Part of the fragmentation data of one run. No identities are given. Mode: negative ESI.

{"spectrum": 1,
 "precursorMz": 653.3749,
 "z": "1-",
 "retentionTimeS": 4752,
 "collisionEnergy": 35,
 "m_z": [415.264,397.153,305.035,235.095],
 "intensity": [33.08,100.00,5.59,6.55]}

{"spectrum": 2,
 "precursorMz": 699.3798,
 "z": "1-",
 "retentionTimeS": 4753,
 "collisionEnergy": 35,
 "m_z": [681.249,670.271,654.139,653.231,398.159],
 "intensity": [4.32,7.17,100.00,7.06,6.28]}

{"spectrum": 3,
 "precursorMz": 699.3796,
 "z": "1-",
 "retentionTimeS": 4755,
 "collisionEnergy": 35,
 "m_z": [653.206,397.210],
 "intensity": [100.00,11.03]}

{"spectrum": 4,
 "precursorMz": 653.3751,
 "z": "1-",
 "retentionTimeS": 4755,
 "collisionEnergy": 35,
 "m_z": [415.184,397.088,305.059,235.088],
 "intensity": [29.10,100.00,5.85,6.22]}

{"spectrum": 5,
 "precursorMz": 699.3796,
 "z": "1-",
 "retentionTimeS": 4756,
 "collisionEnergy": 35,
 "m_z": [681.310,654.283,653.310],
 "intensity": [10.49,100.00,38.16]}

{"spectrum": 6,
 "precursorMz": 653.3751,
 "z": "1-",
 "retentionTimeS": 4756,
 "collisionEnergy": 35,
 "m_z": [416.215,415.190,398.166,397.120,305.155,287.171,235.145],
 "intensity": [33.50,30.76,80.57,100.00,8.70,4.62,7.92]}

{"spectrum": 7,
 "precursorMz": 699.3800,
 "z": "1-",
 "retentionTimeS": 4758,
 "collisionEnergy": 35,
 "m_z": [681.392,654.311,653.241,467.413,398.137,250.173],
 "intensity": [10.92,100.00,25.07,6.12,7.93,5.43]}

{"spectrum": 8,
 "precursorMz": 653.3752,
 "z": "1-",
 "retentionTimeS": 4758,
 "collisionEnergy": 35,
 "m_z": [416.237,415.161,398.144,397.194,305.165,236.071,235.130],
 "intensity": [34.52,31.01,86.72,100.00,5.41,5.91,10.11]}

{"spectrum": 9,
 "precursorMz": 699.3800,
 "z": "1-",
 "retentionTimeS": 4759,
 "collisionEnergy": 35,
 "m_z": [682.218,676.378,655.387,654.758,639.711,490.243,469.569,466.883,449.429,430.878,399.157,398.278],
 "intensity": [6.09,5.88,100.00,60.74,4.06,5.03,4.39,4.10,8.76,9.14,11.27,6.34]}

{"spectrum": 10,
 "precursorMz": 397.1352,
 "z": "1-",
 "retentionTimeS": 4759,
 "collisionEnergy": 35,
 "m_z": [381.787,379.323,378.334,361.178,353.272,339.334,323.230,305.192,286.983,277.046,253.098,245.023,235.023,221.092,217.097,160.954,142.973,125.029],
 "intensity": [9.66,80.18,10.13,92.72,39.23,16.97,25.54,54.05,30.37,37.79,11.71,10.63,100.00,18.19,21.66,39.70,28.03,10.65]}

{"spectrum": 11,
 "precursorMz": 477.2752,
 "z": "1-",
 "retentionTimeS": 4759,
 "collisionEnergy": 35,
 "m_z": [279.302],
 "intensity": [100.00]}

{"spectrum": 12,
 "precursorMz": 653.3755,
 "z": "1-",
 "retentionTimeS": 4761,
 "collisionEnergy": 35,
 "m_z": [416.261,415.183,398.222,397.121,305.246,235.112],
 "intensity": [35.64,43.24,80.27,100.00,10.32,10.44]}

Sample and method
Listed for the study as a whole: Petroselinum crispum, blank sample
Instrument: LTQ-FT (Thermo Fisher Scientific)
Sample: cultivar: Paramount; tissue: shoot; treatment: greenhouse grown, 15N labeled; organism: Petroselinum crispum
Title: LC-MS analysis of parsley
Repository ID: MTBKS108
